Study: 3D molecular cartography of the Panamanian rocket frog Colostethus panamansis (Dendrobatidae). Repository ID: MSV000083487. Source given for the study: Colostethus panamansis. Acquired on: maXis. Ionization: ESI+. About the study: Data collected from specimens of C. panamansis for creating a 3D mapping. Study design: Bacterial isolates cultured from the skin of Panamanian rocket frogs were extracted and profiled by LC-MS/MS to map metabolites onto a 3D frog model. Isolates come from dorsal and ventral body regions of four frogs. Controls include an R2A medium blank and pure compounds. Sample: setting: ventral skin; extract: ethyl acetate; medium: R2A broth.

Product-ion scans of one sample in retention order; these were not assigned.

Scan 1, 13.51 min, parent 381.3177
126.090	218
178.086	156
180.099	132
223.200	91
225.169	182
234.110	261
237.109	92
237.155	93
260.052	90
279.171	179
291.172	634
336.229	999
337.227	201
379.272	152

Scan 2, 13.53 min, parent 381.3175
112.076	220
126.093	211
176.066	131
180.104	149
225.168	174
234.115	417
235.119	186
236.138	224
263.140	163
265.161	126
279.166	157
291.171	999
336.225	926
337.233	318

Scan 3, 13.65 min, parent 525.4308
125.031	82
169.108	73
192.104	75
234.021	71
254.988	77
263.011	70
275.018	77
299.197	999
300.193	157
321.027	159
351.100	71
480.186	91
522.595	89
523.603	228

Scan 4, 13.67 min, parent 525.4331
132.994	42
181.084	50
234.011	42
271.161	146
299.196	999
300.205	212
301.192	62
389.150	42
507.395	42
523.598	42

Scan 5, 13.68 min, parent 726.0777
115.075	362
117.089	332
175.137	708
186.123	262
233.177	999
299.204	250
311.146	262
331.215	328
403.273	299
468.095	244
525.385	448
525.423	269
685.437	248
723.596	285

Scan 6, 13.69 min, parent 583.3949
138.907	44
181.084	40
210.122	43
271.165	125
282.279	71
299.195	999
299.304	70
300.202	187
321.024	46
525.388	296
526.386	81
538.385	42
581.362	49
581.422	44

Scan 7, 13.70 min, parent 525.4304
271.161	109
299.197	999
300.199	150

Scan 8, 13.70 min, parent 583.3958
177.007	44
181.082	65
217.004	43
271.168	268
272.179	45
299.196	999
299.271	42
300.202	238
301.202	82
311.162	44
525.383	329
526.390	206
583.397	46

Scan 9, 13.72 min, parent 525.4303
271.163	66
299.196	999
300.200	133

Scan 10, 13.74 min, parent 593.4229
161.021	45
234.010	93
250.787	47
271.162	110
299.197	999
300.129	46
300.200	326
309.322	47
310.306	133
311.334	50
313.123	47
317.212	52
525.394	461
526.393	190

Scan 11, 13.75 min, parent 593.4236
124.084	57
143.092	47
234.018	70
238.126	55
299.197	999
300.203	169
310.312	155
328.328	57
334.224	69
525.387	398
526.412	86
527.408	51
590.406	55
590.579	47

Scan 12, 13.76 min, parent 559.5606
128.128	50
133.987	51
191.069	48
271.170	130
286.014	48
299.195	999
300.202	159
303.152	47
423.122	53
441.277	48
520.174	51
525.391	281
526.398	108
557.446	79
